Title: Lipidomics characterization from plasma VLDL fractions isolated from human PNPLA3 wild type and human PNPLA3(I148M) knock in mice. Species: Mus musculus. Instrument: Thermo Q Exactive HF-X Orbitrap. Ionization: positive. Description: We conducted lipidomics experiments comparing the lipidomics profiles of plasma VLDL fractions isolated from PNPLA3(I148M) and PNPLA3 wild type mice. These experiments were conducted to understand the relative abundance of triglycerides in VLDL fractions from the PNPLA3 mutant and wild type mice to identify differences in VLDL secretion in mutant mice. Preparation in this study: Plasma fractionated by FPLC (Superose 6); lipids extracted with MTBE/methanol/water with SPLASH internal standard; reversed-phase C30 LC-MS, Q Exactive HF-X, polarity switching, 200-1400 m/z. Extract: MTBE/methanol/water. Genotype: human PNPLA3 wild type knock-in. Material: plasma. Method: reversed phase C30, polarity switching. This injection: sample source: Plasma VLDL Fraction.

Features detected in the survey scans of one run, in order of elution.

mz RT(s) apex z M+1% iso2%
295.151 1242 1.4e5 - - -
229.191 1242 1.3e5 - - -
270.156 1242 1.3e5 - - -
252.181 1243 1.7e5 - - -
549.536 1243 1.7e5 - - -
265.132 1243 1.4e5 - - -
229.105 1243 1.4e5 - - -
249.133 1243 1.2e5 - - -
319.224 1243 1.2e5 - - -
689.692 1243 1.9e5 - - -
309.203 1243 1.8e5 - - -
218.108 1243 1.6e5 - - -
301.162 1244 2.2e5 - - -
335.978 1244 1.5e5 - - -
373.183 1245 1.9e5 - - -
668.618 1245 1.5e5 - - -
825.695 1246 2.4e5 - - -
867.684 1246 2.2e5 - - -
469.393 1246 1.8e5 - - -
320.256 1246 1.7e5 - - -
254.161 1246 1.6e5 - - -
496.385 1246 1.4e5 - - -
739.572 1247 3.5e5 - - -
388.254 1247 2.6e5 - - -
453.398 1247 1.8e5 - - -
279.144 1247 1.7e5 - - -
443.183 1248 3.8e5 - - -
309.228 1248 2.5e5 - - -
215.175 1248 2.0e5 - - -
337.234 1248 2.0e5 - - -
297.167 1248 1.7e5 - - -
466.376 1248 1.6e5 - - -
969.888 1248 1.6e5 - - -
278.160 1248 1.5e5 - - -
265.003 1248 1.4e5 - - -
919.716 1249 3.9e5 - - -
717.614 1249 2.4e5 - - -
272.970 1249 2.3e5 - - -
307.249 1249 2.2e5 - - -
327.178 1249 1.9e5 - - -
432.238 1249 1.7e5 - - -
667.663 1249 1.6e5 - - -
228.145 1249 1.6e5 - - -
343.245 1249 1.5e5 - - -
271.176 1249 1.3e5 - - -
207.085 1250 3.0e5 - - -
224.692 1250 2.8e5 - - -
248.187 1250 2.2e5 - - -
381.149 1250 2.1e5 - - -
421.352 1250 2.0e5 - - -
966.828 1250 1.9e5 - - -
313.198 1250 1.7e5 - - -
323.182 1250 1.7e5 - - -
224.943 1250 1.7e5 - - -
216.159 1250 1.6e5 - - -
791.689 1250 1.6e5 - - -
476.307 1250 1.6e5 - - -
279.158 1250 1.4e5 - - -
510.404 1250 2.1e5 - - -
263.149 1250 2.1e5 - - -
575.504 1250 1.9e5 - - -
297.203 1250 1.9e5 - - -
218.188 1251 4.0e5 - - -
940.812 1251 3.7e5 1 66 -
915.814 1251 3.6e5 - - -
939.812 1251 3.1e5 - - -
993.782 1251 3.0e5 - - -
218.194 1251 2.9e5 - - -
759.673 1251 2.8e5 - - -
928.799 1251 2.8e5 - - -
345.188 1251 2.6e5 - - -
218.439 1251 2.6e5 - - -
218.445 1251 2.1e5 - - -
477.478 1251 1.7e5 - - -
751.632 1251 1.6e5 - - -
272.186 1251 1.5e5 - - -
309.167 1251 1.2e5 - - -
589.603 1252 3.5e5 - - -
785.688 1252 2.5e5 - - -
319.284 1252 2.2e5 - - -
323.145 1252 2.1e5 - - -
210.160 1252 2.0e5 - - -
469.393 1252 1.9e5 - - -
725.688 1252 1.9e5 - - -
207.149 1252 1.8e5 - - -
240.153 1252 1.5e5 - - -
335.219 1252 1.5e5 - - -
240.108 1252 1.3e5 - - -
267.144 1252 1.3e5 - - -
766.718 1253 2.0e5 - - -
267.157 1253 1.9e5 - - -
277.202 1253 1.9e5 - - -
339.178 1253 1.9e5 - - -
430.364 1253 1.8e5 - - -
765.720 1253 1.7e5 - - -
740.702 1253 1.7e5 - - -
419.315 1253 1.5e5 - - -
381.340 1253 1.4e5 - - -
211.169 1253 1.2e5 - - -
245.161 1253 1.1e5 - - -
282.117 1254 2.1e5 - - -
221.101 1254 2.0e5 - - -
743.678 1254 1.7e5 - - -
263.186 1254 1.5e5 - - -
311.183 1255 1.6e5 - - -
675.658 1255 1.6e5 - - -
953.757 1256 3.8e5 1 81 -
266.196 1256 2.1e5 - - -
972.801 1256 2.0e5 - - -
338.217 1256 1.4e5 - - -
218.108 1256 1.3e5 - - -
815.782 1257 3.1e5 1 76 -
814.714 1257 1.8e5 - - -
910.788 1257 1.5e5 - - -
341.112 1258 1.8e5 - - -
584.474 1258 1.7e5 - - -
229.105 1258 1.7e5 - - -
801.495 1258 1.2e5 - - -
901.727 1259 2.5e5 1 75 -
204.159 1259 2.1e5 - - -
432.281 1259 1.8e5 - - -
212.176 1259 1.7e5 - - -
344.228 1260 3.4e5 - - -
865.726 1260 3.4e5 - - -
974.817 1260 2.7e5 1 87 -
891.741 1260 2.1e5 - - -
406.311 1260 1.9e5 - - -
751.632 1260 1.8e5 - - -
226.130 1260 1.8e5 - - -
214.180 1260 1.7e5 - - -
341.193 1260 1.6e5 - - -
281.160 1260 1.6e5 - - -
294.939 1260 1.5e5 - - -
209.165 1260 1.5e5 - - -
207.149 1260 1.4e5 - - -
517.256 1261 3.9e5 - - -
483.272 1261 1.9e5 - - -
311.256 1261 1.8e5 - - -
432.238 1261 1.5e5 - - -
299.219 1261 1.4e5 - - -
301.126 1261 1.4e5 - - -
618.637 1261 1.3e5 - - -
257.161 1262 2.4e5 - - -
268.176 1262 2.3e5 - - -
686.440 1262 2.1e5 - - -
645.666 1262 1.8e5 - - -
305.157 1262 1.8e5 - - -
372.280 1262 1.8e5 - - -
248.187 1262 1.7e5 - - -
281.172 1262 1.4e5 - - -
323.182 1262 1.4e5 - - -
850.673 1263 2.4e5 - - -
287.146 1263 1.9e5 - - -
365.192 1263 1.4e5 - - -
283.224 1264 2.8e5 - - -
409.198 1264 2.2e5 - - -
286.238 1264 1.7e5 - - -
408.332 1264 1.5e5 - - -
644.494 1264 1.3e5 - - -
213.110 1265 3.8e5 - - -
259.140 1265 2.5e5 - - -
390.298 1265 2.3e5 - - -
414.269 1265 1.5e5 - - -
320.256 1265 1.5e5 - - -
201.123 1265 1.4e5 - - -
245.161 1265 1.3e5 - - -
277.128 1265 3.5e5 - - -
339.139 1265 2.9e5 - - -
647.627 1265 2.3e5 - - -
269.197 1265 2.3e5 - - -
356.285 1265 2.0e5 - - -
637.624 1265 1.9e5 - - -
265.132 1265 1.7e5 - - -
210.085 1265 1.6e5 - - -
271.176 1265 1.4e5 - - -
284.295 1265 1.4e5 - - -
995.839 1266 3.5e5 - - -
293.270 1266 2.2e5 - - -
252.145 1266 1.4e5 - - -
761.672 1267 2.1e5 - - -
340.332 1267 1.7e5 - - -
251.125 1267 1.5e5 - - -
713.656 1269 3.0e5 - - -
791.689 1269 2.5e5 - - -
661.661 1269 2.3e5 - - -
212.139 1269 2.0e5 - - -
351.330 1270 3.0e5 - - -
338.217 1270 2.6e5 - - -
255.218 1270 2.5e5 - - -
313.996 1270 2.1e5 - - -
243.182 1270 2.0e5 - - -
364.342 1271 3.6e5 - - -
925.860 1271 3.3e5 - - -
301.488 1271 3.3e5 - - -
289.162 1271 3.0e5 - - -
425.366 1271 2.7e5 - - -
668.617 1271 2.6e5 - - -
246.120 1271 2.5e5 - - -
665.599 1271 2.2e5 - - -
266.147 1271 2.1e5 - - -
420.332 1271 1.9e5 - - -
350.298 1272 3.4e5 - - -
689.692 1272 3.3e5 - - -
686.657 1272 2.9e5 - - -
241.129 1273 3.4e5 - - -
203.139 1273 3.2e5 - - -
211.180 1273 3.2e5 - - -
244.140 1273 2.4e5 - - -
225.446 1273 3.1e5 - - -
309.130 1273 2.6e5 - - -
243.156 1273 2.3e5 - - -
252.181 1273 1.9e5 - - -
321.265 1273 1.8e5 - - -
409.255 1274 3.8e5 - - -
921.732 1274 3.6e5 - - -
225.203 1274 3.2e5 - - -
213.098 1274 3.2e5 - - -
225.453 1274 2.6e5 - - -
301.162 1274 2.4e5 - - -
283.187 1274 2.2e5 - - -
311.183 1274 1.7e5 - - -
432.238 1275 2.6e5 - - -
430.364 1275 2.3e5 - - -
388.254 1275 2.3e5 - - -
669.630 1275 2.1e5 - - -
796.741 1276 3.7e5 - - -
617.635 1276 3.7e5 - - -
339.051 1276 3.4e5 - - -
859.762 1276 3.2e5 - - -
227.070 1276 2.6e5 - - -
240.171 1276 2.5e5 - - -
438.227 1276 2.3e5 - - -
432.281 1276 2.1e5 - - -
995.796 1277 4.1e5 - - -
915.814 1277 3.1e5 - - -
667.662 1277 1.9e5 - - -
240.145 1277 1.7e5 - - -
207.149 1278 2.0e5 - - -
249.156 1279 2.9e5 - - -
210.085 1279 2.0e5 - - -
931.772 1279 2.9e5 1 63 -
204.124 1279 2.0e5 - - -
589.603 1279 1.8e5 - - -
311.145 1279 1.8e5 - - -
440.314 1279 1.7e5 - - -
339.177 1279 1.5e5 - - -
717.724 1280 2.1e5 - - -
216.159 1280 1.7e5 - - -
229.105 1280 1.6e5 - - -
278.269 1281 1.5e5 - - -
341.193 1282 1.5e5 - - -
254.161 1282 1.1e5 - - -
497.425 1283 1.1e5 - - -
542.427 1284 1.7e5 - - -
226.130 1284 1.6e5 - - -
201.124 1284 1.3e5 - - -
453.398 1284 1.2e5 - - -
444.324 1285 2.2e5 - - -
212.140 1285 1.9e5 - - -
261.242 1285 1.6e5 - - -
341.230 1285 1.2e5 - - -
867.742 1286 2.0e5 - - -
309.203 1286 1.3e5 - - -
989.862 1287 2.9e5 - - -
837.775 1287 2.2e5 - - -
931.773 1287 2.1e5 - - -
740.577 1287 1.6e5 - - -
305.157 1287 1.4e5 - - -
659.604 1288 2.4e5 - - -
269.161 1288 2.0e5 - - -
294.939 1288 1.9e5 - - -
702.537 1288 1.7e5 - - -
407.335 1288 1.6e5 - - -
429.319 1288 1.4e5 - - -
409.372 1288 1.4e5 - - -
281.172 1288 1.4e5 - - -
914.818 1288 3.5e5 1 80 -
799.651 1288 2.2e5 - - -
814.715 1288 1.7e5 1 73 -
267.144 1288 1.4e5 - - -
301.126 1288 1.4e5 - - -
293.172 1288 1.2e5 - - -
276.157 1288 1.2e5 - - -
291.254 1289 2.0e5 - - -
385.293 1289 1.9e5 - - -
323.183 1289 1.6e5 - - -
615.488 1289 1.5e5 - - -
691.612 1289 1.5e5 - - -
354.285 1289 1.4e5 - - -
224.150 1290 1.7e5 - - -
360.324 1290 1.6e5 - - -
257.136 1290 1.6e5 - - -
751.633 1291 1.9e5 - - -
744.675 1291 1.8e5 - - -
235.191 1291 1.4e5 - - -
278.269 1293 1.2e5 - - -
311.256 1294 2.0e5 - - -
686.440 1294 1.8e5 - - -
325.198 1294 1.7e5 - - -
524.368 1294 1.3e5 - - -
680.579 1295 3.6e5 - - -
1007.864 1295 3.5e5 - - -
571.461 1295 2.1e5 - - -
215.175 1295 2.0e5 - - -
341.157 1295 1.7e5 - - -
212.176 1295 1.5e5 - - -
272.186 1295 1.4e5 - - -
675.658 1296 2.5e5 - - -
213.087 1296 2.1e5 - - -
372.280 1296 2.0e5 - - -
313.162 1296 1.9e5 - - -
267.157 1296 1.8e5 - - -
483.272 1296 1.7e5 - - -
325.260 1296 1.6e5 - - -
281.160 1296 1.5e5 - - -
215.139 1296 1.3e5 - - -
923.747 1297 2.7e5 - - -
225.699 1297 2.4e5 - - -
210.098 1297 2.2e5 - - -
475.394 1297 1.9e5 - - -
212.159 1297 1.9e5 - - -
327.178 1297 1.7e5 - - -
339.177 1297 1.7e5 - - -
619.596 1297 1.7e5 - - -
257.172 1297 1.3e5 - - -
604.538 1297 3.7e5 - - -
205.075 1297 2.5e5 - - -
765.720 1297 2.3e5 - - -
265.166 1297 2.1e5 - - -
343.224 1297 2.1e5 - - -
230.175 1297 1.4e5 - - -
219.453 1298 3.4e5 - - -
995.801 1298 3.1e5 - - -
415.303 1298 2.8e5 - - -
224.895 1298 2.6e5 - - -
356.285 1298 2.4e5 - - -
406.293 1298 2.2e5 - - -
917.830 1298 2.2e5 - - -
226.130 1298 2.1e5 - - -
859.761 1298 1.9e5 - - -
214.180 1298 1.8e5 - - -
343.245 1298 1.8e5 - - -
295.249 1298 1.7e5 - - -
414.270 1298 1.3e5 - - -
919.845 1299 3.2e5 - - -
877.705 1299 3.2e5 - - -
266.147 1299 2.6e5 - - -
373.183 1299 2.5e5 - - -
701.583 1299 2.1e5 - - -
432.280 1299 1.9e5 - - -
453.325 1300 1.8e5 - - -
271.176 1300 1.7e5 - - -
466.376 1300 1.7e5 - - -
673.697 1300 1.6e5 - - -
240.153 1300 1.3e5 - - -
933.787 1301 2.3e5 - - -
311.183 1301 2.1e5 - - -
408.332 1301 2.0e5 - - -
325.162 1302 2.1e5 - - -
261.196 1302 1.8e5 - - -
207.149 1302 1.8e5 - - -
297.167 1302 1.7e5 - - -
278.160 1302 1.6e5 - - -
288.130 1302 1.6e5 - - -
219.145 1303 2.5e5 - - -
287.147 1303 2.5e5 - - -
311.256 1303 2.0e5 - - -
477.478 1303 1.7e5 - - -
301.126 1303 1.7e5 - - -
381.340 1303 1.6e5 - - -
239.104 1303 1.2e5 - - -
212.139 1304 1.5e5 - - -
323.219 1304 1.4e5 - - -
211.144 1304 1.3e5 - - -
216.146 1304 1.2e5 - - -
829.726 1304 2.0e5 - - -
954.849 1304 1.9e5 1 96 -
591.565 1304 1.6e5 - - -
339.178 1305 1.6e5 - - -
263.187 1305 1.4e5 - - -
600.469 1306 1.6e5 - - -
295.090 1306 1.3e5 - - -
329.245 1306 1.3e5 - - -
365.136 1307 3.0e5 - - -
331.209 1307 2.0e5 - - -
268.140 1307 1.8e5 - - -
440.385 1307 1.4e5 - - -
619.596 1307 1.3e5 - - -
231.120 1308 2.2e5 - - -
286.238 1308 1.9e5 - - -
244.140 1308 1.8e5 - - -
248.112 1308 1.4e5 - - -
222.135 1308 1.2e5 - - -
744.674 1309 2.1e5 - - -
235.191 1309 1.1e5 - - -
916.833 1310 3.1e5 1 57 -
571.462 1310 1.8e5 - - -
235.118 1310 1.4e5 - - -
293.172 1310 1.4e5 - - -
329.157 1310 1.4e5 - - -
